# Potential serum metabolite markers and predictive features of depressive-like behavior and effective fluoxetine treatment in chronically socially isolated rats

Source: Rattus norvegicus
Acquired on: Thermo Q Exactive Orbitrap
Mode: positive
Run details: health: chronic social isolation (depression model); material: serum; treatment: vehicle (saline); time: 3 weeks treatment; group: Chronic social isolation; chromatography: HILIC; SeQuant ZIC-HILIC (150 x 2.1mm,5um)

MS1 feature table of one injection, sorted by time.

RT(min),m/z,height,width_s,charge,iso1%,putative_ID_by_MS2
0.29,83.0602,5.0e7,28,1,5,
0.88,429.3716,2.0e7,10,1,31,C29H49O2+
0.88,680.4773,2.1e6,17,-,-,C42H67NO4P+
0.88,669.5583,2.0e6,10,-,-,
0.88,447.3821,1.8e6,10,1,33,C29H51O3+
0.88,445.3662,1.7e6,10,1,32,
0.93,83.0602,6.5e7,38,1,10,
0.93,369.3505,2.2e7,10,1,30,C27H45+
0.93,338.3406,5.1e6,21,-,-,
0.93,226.1795,3.6e6,17,-,-,C13H24NO2+
0.93,301.2152,3.2e6,14,1,19,
0.93,228.1952,3.1e6,14,-,-,
0.93,367.3348,2.9e6,10,1,28,
0.93,118.0648,2.8e6,14,1,8,
0.93,303.2308,2.5e6,14,1,23,
0.93,738.6001,2.3e6,10,1,60,
0.93,754.5947,2.1e6,10,-,-,
0.93,722.6053,2.0e6,10,1,46,
0.93,319.2257,1.6e6,14,-,-,
0.93,335.2206,1.5e6,10,1,22,C20H31O4+
0.93,325.2151,1.5e6,17,1,22,
0.99,183.1012,3.3e6,14,-,-,
1.05,195.1222,3.5e6,10,-,-,
1.05,146.0596,2.5e6,21,-,-,C9H8NO+
1.05,73.0647,2.1e6,10,-,-,
1.05,61.0397,1.9e6,14,-,-,
1.16,254.0935,2.1e7,10,1,14,
1.16,223.0514,4.1e6,14,-,-,
1.16,205.0410,2.8e6,14,1,11,C12H10ClO+
1.16,152.1066,1.8e6,14,-,-,C9H14NO+
1.28,183.1011,1.9e6,10,-,-,C10H15O3+
1.33,146.0596,3.3e6,14,-,-,
1.33,202.0855,1.9e6,14,-,-,C12H12NO2+
1.39,240.0778,6.3e7,14,1,13,C12H15ClNO2+
1.39,223.0513,5.9e6,14,1,12,
1.39,210.1117,3.6e6,14,-,-,C11H16NO3+
1.39,205.0408,2.7e6,14,-,-,
1.39,177.0460,2.1e6,14,1,12,
1.50,239.1480,2.3e6,13,-,-,
1.50,144.9817,1.6e6,26,-,-,
1.56,100.0754,1.4e7,13,1,6,
1.56,118.0648,6.9e6,13,-,-,
1.56,426.3197,5.4e6,10,-,-,C24H44NO5+
1.56,124.0582,5.3e6,13,-,-,
1.56,196.0962,2.6e6,10,-,-,C10H14NO3+
1.61,206.1381,2.6e6,10,-,-,Dexpanthenol; C9H19NO4 [M+H]+
1.61,219.1122,2.1e6,10,-,-,
1.77,83.0601,9.0e7,23,1,0,
1.77,386.1352,2.7e7,10,1,19,
1.77,220.1173,2.3e7,10,1,10,pantothenic acid; C9H17NO5 [M+H]+
1.77,166.0413,8.4e6,10,-,-,C9H9ClN+
1.77,154.0493,3.8e6,10,-,-,C7H8NO3+
1.83,153.0654,7.9e7,13,1,7,C7H8N2O2 [M+H]+
1.83,81.0446,5.9e6,59,-,-,C4H5N2+
1.83,178.0686,3.5e6,13,-,-,
1.99,166.0413,2.7e7,16,-,-,C9H9ClN+
1.99,84.0635,4.1e6,69,-,-,
2.04,649.4738,9.4e6,13,1,45,
2.04,185.1279,5.7e6,10,1,10,
2.04,126.0909,1.6e6,10,-,-,C7H12NO+
2.10,224.0716,1.8e6,23,1,6,
2.15,224.0831,2.7e8,23,1,13,C12H15ClNO+
2.15,83.0602,8.1e7,33,-,-,
2.15,207.0566,7.3e7,23,1,12,C12H12ClO+
2.15,166.0414,3.1e7,10,1,9,C9H9ClN+
2.15,125.0149,2.8e7,23,1,7,C7H6Cl+
2.15,179.0617,1.8e7,23,1,12,C11H12Cl+
2.15,206.0726,4.4e6,23,1,13,
2.15,151.0611,2.8e6,10,1,6,C6H7N4O+
2.15,163.0304,2.5e6,23,1,10,C10H8Cl+
2.15,374.1366,2.0e6,10,-,-,
2.15,189.0461,2.0e6,23,1,14,C12H10Cl+
2.15,165.0097,1.9e6,23,1,9,
2.20,254.0933,6.7e6,52,1,13,C13H17ClNO2+
2.37,256.0903,2.1e6,52,1,14,
2.42,83.0602,5.9e7,30,-,-,
2.42,267.1154,6.8e6,13,1,13,C13H19N2O2S+
2.65,251.1205,2.8e6,13,1,13,C13H19N2OS+
2.70,150.0580,1.2e7,13,1,6,C5H12NO2S+
2.70,86.0598,5.4e6,10,1,4,C4H8NO+
2.76,402.1303,7.9e6,13,1,20,
2.76,649.4741,3.8e6,13,1,45,
2.76,147.0761,2.2e6,13,-,-,
2.81,400.1146,1.8e6,16,1,20,
2.92,217.1177,4.8e6,13,1,10,C9H17N2O4+
2.92,166.0413,4.6e6,10,-,-,C9H9ClN+
2.92,84.0635,3.7e6,36,-,-,
2.92,184.0600,3.0e6,13,-,-,
2.92,195.1123,2.3e6,13,-,-,C10H15N2O2+
2.92,130.0496,1.6e6,13,-,-,
2.97,162.0579,1.2e8,16,1,7,C6H12NO2S+
3.03,166.0649,2.7e7,13,1,3,
3.13,238.0988,9.0e8,19,1,14,Ketamine; C13H16ClNO [M+H]+
3.13,207.0566,3.2e7,19,1,12,C12H12ClO+
3.13,125.0150,3.1e7,19,1,8,C7H6Cl+
3.13,166.0414,2.8e7,16,1,8,C9H9ClN+
3.13,179.0617,1.4e7,16,1,12,C11H12Cl+
3.13,220.0882,1.2e7,19,1,13,C13H15ClN+
3.13,163.0304,2.5e6,19,1,11,
3.13,189.0461,2.0e6,13,1,12,C12H10Cl+
3.13,152.0258,1.9e6,19,1,13,
3.13,165.0098,1.7e6,19,1,12,
3.13,241.0933,1.5e6,19,-,-,
3.19,238.0888,4.6e6,19,1,13,
3.19,239.0967,4.2e6,19,-,-,
3.19,721.2096,3.0e6,13,1,43,
3.19,238.0826,2.4e6,19,-,-,
3.30,83.0602,9.4e7,36,1,0,
3.30,81.0446,6.6e6,26,-,-,
3.30,84.0635,4.3e6,32,-,-,
3.30,264.0527,3.2e6,13,1,9,
3.30,95.0601,2.9e6,127,-,-,C5H7N2+
3.30,267.1152,2.7e6,10,-,-,
3.35,240.0783,6.1e6,13,-,-,
3.35,412.3196,1.7e6,13,-,-,
3.41,298.3459,5.0e6,10,-,-,C20H44N+
3.46,61.0384,2.9e6,16,1,9,
3.51,61.0399,4.0e8,13,1,0,
3.51,121.0718,1.3e7,13,-,-,
3.51,62.0431,7.3e6,16,-,-,
3.56,61.0397,5.1e8,10,1,0,
3.56,224.0831,1.2e8,10,1,13,C12H15ClNO+
3.56,102.0660,5.4e7,16,1,3,
3.56,207.0566,2.9e7,10,1,12,C12H12ClO+
3.56,125.0150,1.3e7,13,1,7,C7H6Cl+
3.56,166.0414,1.2e7,16,1,9,C9H9ClN+
3.56,179.0617,7.3e6,10,1,11,C11H12Cl+
3.56,62.0367,5.2e6,16,-,-,
3.56,206.0726,1.5e6,10,-,-,
3.62,81.0446,4.9e6,16,-,-,
3.62,84.0635,3.4e6,19,-,-,
3.67,286.3095,3.0e6,13,-,-,
3.78,258.2783,3.8e7,13,1,17,C16H36NO+
3.78,149.0917,1.8e6,13,-,-,C5H13N2O3+
3.89,221.1102,1.4e9,13,1,13,
3.89,83.0602,8.0e7,36,1,4,
3.89,230.2469,8.3e6,13,1,14,
3.89,222.1085,8.1e6,13,-,-,
3.89,504.2080,7.5e6,13,-,-,
3.89,477.1890,3.1e6,13,1,21,
3.89,164.0523,1.7e6,13,-,-,
3.89,254.0930,1.5e6,13,-,-,
3.95,130.1587,1.8e6,10,-,-,
4.00,133.0605,4.9e6,13,-,-,
4.05,238.0987,6.5e8,13,1,14,Ketamine; C13H16ClNO [M+H]+
4.05,207.0566,2.4e7,13,1,12,C12H12ClO+
4.05,125.0149,2.2e7,13,1,7,
4.05,166.0414,2.2e7,13,1,10,
4.05,179.0617,1.0e7,13,1,11,C11H12Cl+
4.05,220.0882,9.2e6,10,-,-,C13H15ClN+
4.05,81.0446,5.3e6,29,1,5,
4.05,84.0635,3.8e6,76,-,-,
4.05,222.0852,2.9e6,13,1,11,
4.05,152.0257,1.8e6,13,-,-,
4.11,239.0967,3.1e6,13,-,-,
4.11,219.0944,2.7e6,13,-,-,C12H15N2S+
4.11,163.0304,1.9e6,16,1,14,C10H8Cl+
4.16,61.0398,1.2e7,20,-,-,
4.22,83.0602,8.5e7,36,-,-,
4.38,253.0999,3.0e7,20,1,13,C12H17N2O2S+
4.49,81.0447,4.7e6,23,-,-,
4.55,61.0398,8.2e6,57,-,-,
4.66,134.0598,2.9e7,20,1,9,C8H8NO+
4.66,81.0446,5.9e6,17,-,-,
4.66,95.0602,2.5e6,109,-,-,C5H7N2+
4.71,237.1051,6.7e6,13,1,11,
4.71,139.0499,4.2e6,10,1,14,
4.82,139.0500,8.9e6,10,1,7,
4.94,136.0616,2.9e6,17,1,5,
4.99,334.2369,2.4e6,13,1,19,
4.99,144.1381,1.8e6,17,1,8,
5.21,189.0867,1.9e6,17,1,7,
5.55,113.0343,1.8e6,17,1,4,C4H5N2O2+
5.66,83.0602,6.1e7,17,-,-,
5.66,61.0398,5.2e6,43,-,-,
5.66,242.0112,2.3e6,20,1,11,C9H8NO5S+
5.66,448.3410,2.1e6,13,1,29,C27H46NO4+
5.83,426.3569,1.2e7,17,1,27,C25H48NO4+
5.83,424.3411,6.7e6,17,1,26,C25H46NO4+
5.83,328.1382,4.3e6,20,1,15,C15H22NO7+
5.83,428.3729,3.8e6,17,1,27,
5.94,400.3412,1.1e7,13,1,25,C23H46NO4+
5.94,84.0635,4.2e6,37,-,-,
5.94,398.3254,3.4e6,13,1,27,C23H44NO4+
5.99,253.1000,7.0e7,17,1,12,C12H17N2O2S+
6.05,81.0447,5.5e6,23,-,-,
6.05,370.2941,1.9e6,17,1,24,C21H40NO4+
6.10,83.0602,1.1e8,43,-,-,
6.10,294.1539,2.4e7,17,1,13,
6.10,372.3097,4.9e6,13,1,24,CAR 14:0; C21H41NO4 [M+H]+
6.10,219.1738,1.9e6,10,1,15,
6.21,344.2784,2.9e6,13,1,21,
6.27,252.0779,2.0e7,13,1,14,C13H15ClNO2+
6.27,221.0358,1.5e6,13,1,10,C12H10ClO2+
6.44,209.0723,2.4e6,13,-,-,C12H14ClO+
6.49,254.0935,1.9e7,23,-,-,C13H17ClNO2+
6.49,256.0905,5.9e6,23,1,15,
6.49,226.0988,1.9e6,17,1,12,
6.55,238.0624,5.8e6,13,1,11,C12H13ClNO2+
6.60,166.0719,8.6e6,13,-,-,
